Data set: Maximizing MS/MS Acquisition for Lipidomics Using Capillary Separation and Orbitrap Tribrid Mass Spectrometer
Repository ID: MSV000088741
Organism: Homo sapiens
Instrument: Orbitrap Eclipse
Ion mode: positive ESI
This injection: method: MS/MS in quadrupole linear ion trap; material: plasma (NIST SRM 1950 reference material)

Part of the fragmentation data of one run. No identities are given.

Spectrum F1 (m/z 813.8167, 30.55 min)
| Peak | m/z (Th) | relative abundance |
| ---: | ---: | ---: |
| 1 | 86.9350 | 163 |
| 2 | 87.8980 | 126 |
| 3 | 94.1040 | 31 |
| 4 | 96.9640 | 15 |
| 5 | 98.9540 | 86 |
| 6 | 105.8770 | 41 |
| 7 | 106.9020 | 50 |
| 8 | 120.1050 | 10 |
| 9 | 127.9860 | 66 |
| 10 | 143.9060 | 13 |
| 11 | 183.1500 | 264 |
| 12 | 183.7900 | 999 |
| 13 | 185.9350 | 18 |
| 14 | 264.2760 | 133 |
| 15 | 612.7280 | 84 |
| 16 | 630.6750 | 14 |
| 17 | 736.6290 | 11 |

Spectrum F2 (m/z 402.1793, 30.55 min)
| Peak | m/z (Th) | relative abundance |
| ---: | ---: | ---: |
| 1 | 54.9651 | 28 |
| 2 | 72.9810 | 205 |
| 3 | 82.9580 | 34 |
| 4 | 91.0381 | 240 |
| 5 | 91.9861 | 64 |
| 6 | 98.9660 | 785 |
| 7 | 99.9820 | 226 |
| 8 | 111.0211 | 30 |
| 9 | 129.0900 | 87 |
| 10 | 148.9920 | 323 |
| 11 | 149.9211 | 140 |
| 12 | 156.8940 | 63 |
| 13 | 167.0290 | 275 |
| 14 | 168.0640 | 132 |
| 15 | 171.1181 | 289 |
| 16 | 184.9651 | 95 |
| 17 | 221.0880 | 440 |
| 18 | 222.1241 | 606 |
| 19 | 224.0341 | 63 |
| 20 | 225.0370 | 955 |
| 21 | 226.0710 | 957 |
| 22 | 226.9420 | 159 |
| 23 | 228.0170 | 199 |
| 24 | 239.1780 | 600 |
| 25 | 240.0981 | 682 |
| 26 | 282.1981 | 65 |
| 27 | 284.1141 | 51 |
| 28 | 291.0120 | 34 |
| 29 | 295.1080 | 262 |
| 30 | 296.1600 | 999 |
| 31 | 299.1210 | 210 |
| 32 | 300.0131 | 476 |
| 33 | 313.0070 | 74 |
| 34 | 314.0230 | 165 |
| 35 | 347.0430 | 29 |
| 36 | 370.1581 | 29 |

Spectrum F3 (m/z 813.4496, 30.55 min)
| Peak | m/z (Th) | relative abundance |
| ---: | ---: | ---: |
| 1 | 86.8850 | 176 |
| 2 | 97.9680 | 34 |
| 3 | 126.0600 | 51 |
| 4 | 127.1620 | 12 |
| 5 | 182.9750 | 79 |
| 6 | 183.8080 | 999 |
| 7 | 264.2900 | 78 |
| 8 | 612.7380 | 51 |
| 9 | 736.6580 | 13 |
| 10 | 795.7241 | 37 |

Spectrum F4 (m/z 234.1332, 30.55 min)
| Peak | m/z (Th) | relative abundance |
| ---: | ---: | ---: |
| 1 | 44.9441 | 228 |
| 2 | 55.0260 | 116 |
| 3 | 56.9640 | 115 |
| 4 | 70.9931 | 108 |
| 5 | 81.0430 | 26 |
| 6 | 83.1100 | 210 |
| 7 | 85.0351 | 54 |
| 8 | 86.9330 | 40 |
| 9 | 89.0840 | 130 |
| 10 | 97.1110 | 24 |
| 11 | 99.0130 | 51 |
| 12 | 99.9651 | 19 |
| 13 | 101.0360 | 152 |
| 14 | 109.0321 | 47 |
| 15 | 110.0881 | 19 |
| 16 | 111.1301 | 850 |
| 17 | 111.9681 | 18 |
| 18 | 121.0280 | 23 |
| 19 | 121.9360 | 34 |
| 20 | 125.1601 | 20 |
| 21 | 126.9380 | 26 |
| 22 | 128.8470 | 37 |
| 23 | 138.9820 | 24 |
| 24 | 146.9650 | 69 |
| 25 | 148.0370 | 21 |
| 26 | 154.9480 | 775 |
| 27 | 167.1140 | 28 |
| 28 | 173.0000 | 717 |
| 29 | 174.1460 | 24 |
| 30 | 178.8031 | 35 |
| 31 | 189.0471 | 18 |
| 32 | 192.0851 | 41 |
| 33 | 199.0410 | 102 |
| 34 | 205.9490 | 42 |
| 35 | 215.8160 | 19 |
| 36 | 217.0410 | 999 |

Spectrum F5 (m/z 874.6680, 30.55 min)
| Peak | m/z (Th) | relative abundance |
| ---: | ---: | ---: |
| 1 | 82.9390 | 13 |
| 2 | 86.0920 | 109 |
| 3 | 97.1181 | 14 |
| 4 | 124.9760 | 22 |
| 5 | 146.9290 | 41 |
| 6 | 184.0161 | 999 |
| 7 | 185.1270 | 10 |
| 8 | 202.1710 | 19 |
| 9 | 464.2341 | 22 |
| 10 | 464.7531 | 10 |
| 11 | 576.3590 | 11 |
| 12 | 669.7130 | 29 |
| 13 | 689.5201 | 12 |
| 14 | 691.6150 | 118 |
| 15 | 815.7230 | 174 |
| 16 | 816.1721 | 15 |

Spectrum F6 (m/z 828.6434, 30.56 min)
| Peak | m/z (Th) | relative abundance |
| ---: | ---: | ---: |
| 1 | 104.0691 | 15 |
| 2 | 124.9690 | 21 |
| 3 | 146.9790 | 22 |
| 4 | 184.0610 | 999 |
| 5 | 185.0380 | 117 |
| 6 | 186.0980 | 48 |
| 7 | 264.2160 | 12 |
| 8 | 265.1560 | 13 |
| 9 | 282.3321 | 10 |
| 10 | 630.6100 | 19 |
| 11 | 645.5781 | 139 |
| 12 | 646.0270 | 10 |
| 13 | 648.5240 | 15 |
| 14 | 648.8691 | 11 |
| 15 | 769.4010 | 36 |
| 16 | 769.7230 | 14 |

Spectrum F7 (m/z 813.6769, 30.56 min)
| Peak | m/z (Th) | relative abundance |
| ---: | ---: | ---: |
| 1 | 185.0300 | 999 |
| 2 | 185.8800 | 466 |
| 3 | 264.2780 | 13 |
| 4 | 265.2550 | 12 |
| 5 | 614.6640 | 14 |
| 6 | 797.7640 | 19 |

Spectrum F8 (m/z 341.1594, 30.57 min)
| Peak | m/z (Th) | relative abundance |
| ---: | ---: | ---: |
| 1 | 54.9530 | 32 |
| 2 | 56.9650 | 62 |
| 3 | 67.0601 | 24 |
| 4 | 68.9990 | 46 |
| 5 | 73.0001 | 340 |
| 6 | 74.9580 | 15 |
| 7 | 81.0451 | 36 |
| 8 | 83.9250 | 11 |
| 9 | 91.0670 | 999 |
| 10 | 92.8610 | 35 |
| 11 | 95.1200 | 49 |
| 12 | 97.0900 | 42 |
| 13 | 99.0411 | 220 |
| 14 | 105.0930 | 20 |
| 15 | 107.0730 | 14 |
| 16 | 111.1500 | 27 |
| 17 | 121.0500 | 13 |
| 18 | 121.9680 | 10 |
| 19 | 123.0411 | 29 |
| 20 | 125.0960 | 11 |
| 21 | 135.1040 | 22 |
| 22 | 137.1600 | 19 |
| 23 | 151.1291 | 11 |
| 24 | 163.1571 | 13 |
| 25 | 165.0170 | 10 |
| 26 | 166.1181 | 13 |
| 27 | 244.8871 | 12 |
| 28 | 257.0830 | 11 |
| 29 | 285.3111 | 27 |
| 30 | 299.1080 | 18 |
| 31 | 323.2350 | 18 |
| 32 | 324.9911 | 200 |

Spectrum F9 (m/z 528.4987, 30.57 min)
| Peak | m/z (Th) | relative abundance |
| ---: | ---: | ---: |
| 1 | 57.0810 | 10 |
| 2 | 82.9901 | 11 |
| 3 | 85.0431 | 81 |
| 4 | 86.1120 | 22 |
| 5 | 87.0550 | 25 |
| 6 | 89.0530 | 19 |
| 7 | 102.0770 | 999 |
| 8 | 104.1420 | 221 |
| 9 | 133.1650 | 31 |
| 10 | 140.8470 | 19 |
| 11 | 184.0940 | 268 |
| 12 | 185.0030 | 11 |
| 13 | 228.2610 | 59 |
| 14 | 284.2870 | 17 |
| 15 | 297.3581 | 11 |
| 16 | 327.1501 | 12 |
| 17 | 336.8141 | 10 |
| 18 | 402.3150 | 13 |
| 19 | 429.2060 | 14 |
| 20 | 440.7890 | 10 |
| 21 | 447.8470 | 20 |
| 22 | 457.3310 | 41 |
| 23 | 470.1550 | 16 |
| 24 | 472.4550 | 17 |
| 25 | 475.1560 | 35 |
| 26 | 486.2921 | 29 |
| 27 | 510.3371 | 42 |
| 28 | 511.4070 | 26 |
| 29 | 519.1511 | 14 |

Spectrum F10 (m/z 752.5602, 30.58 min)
| Peak | m/z (Th) | relative abundance |
| ---: | ---: | ---: |
| 1 | 86.0571 | 35 |
| 2 | 124.9800 | 15 |
| 3 | 184.0110 | 999 |
| 4 | 185.0580 | 256 |
| 5 | 186.0661 | 109 |
| 6 | 570.5530 | 48 |

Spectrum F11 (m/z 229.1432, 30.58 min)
| Peak | m/z (Th) | relative abundance |
| ---: | ---: | ---: |
| 1 | 43.0210 | 186 |
| 2 | 54.9991 | 823 |
| 3 | 57.0350 | 378 |
| 4 | 67.0351 | 257 |
| 5 | 68.8960 | 709 |
| 6 | 70.9911 | 179 |
| 7 | 73.0000 | 132 |
| 8 | 83.0530 | 479 |
| 9 | 85.0160 | 84 |
| 10 | 88.9250 | 138 |
| 11 | 95.0400 | 420 |
| 12 | 100.0301 | 999 |
| 13 | 101.1070 | 182 |
| 14 | 105.0500 | 329 |
| 15 | 107.1240 | 88 |
| 16 | 108.0011 | 545 |
| 17 | 111.0940 | 330 |
| 18 | 113.0470 | 107 |
| 19 | 114.0840 | 352 |
| 20 | 114.9900 | 361 |
| 21 | 120.9760 | 75 |
| 22 | 123.1230 | 197 |
| 23 | 130.9671 | 122 |
| 24 | 133.1170 | 83 |
| 25 | 142.1700 | 82 |
| 26 | 144.9451 | 125 |
| 27 | 147.1190 | 135 |
| 28 | 150.9890 | 477 |
| 29 | 155.0660 | 130 |
| 30 | 159.0450 | 289 |
| 31 | 169.1821 | 137 |
| 32 | 173.1490 | 289 |
| 33 | 175.0700 | 69 |
| 34 | 183.2291 | 285 |
| 35 | 186.9480 | 100 |
| 36 | 211.1520 | 156 |

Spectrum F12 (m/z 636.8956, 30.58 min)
| Peak | m/z (Th) | relative abundance |
| ---: | ---: | ---: |
| 1 | 80.9920 | 138 |
| 2 | 337.3191 | 758 |
| 3 | 339.2620 | 882 |
| 4 | 358.7540 | 167 |
| 5 | 373.8331 | 166 |
| 6 | 385.0460 | 252 |
| 7 | 386.0961 | 132 |
| 8 | 386.8790 | 212 |
| 9 | 400.9140 | 249 |
| 10 | 412.4130 | 139 |
| 11 | 412.7731 | 465 |
| 12 | 415.2440 | 150 |
| 13 | 427.8801 | 224 |
| 14 | 428.6660 | 926 |
| 15 | 442.7900 | 564 |
| 16 | 443.4050 | 146 |
| 17 | 443.7590 | 228 |
| 18 | 444.0861 | 151 |
| 19 | 469.8481 | 287 |
| 20 | 470.8520 | 999 |
| 21 | 484.3900 | 188 |
| 22 | 484.8590 | 329 |
| 23 | 485.2811 | 167 |
| 24 | 485.7440 | 219 |
| 25 | 496.7170 | 266 |
| 26 | 497.0810 | 252 |
| 27 | 498.8400 | 467 |
| 28 | 500.0690 | 165 |
| 29 | 511.6960 | 155 |
| 30 | 512.0211 | 226 |
| 31 | 512.9771 | 707 |
| 32 | 527.9180 | 201 |
| 33 | 539.0710 | 392 |
| 34 | 554.9450 | 272 |
| 35 | 581.1591 | 306 |
| 36 | 601.7030 | 261 |
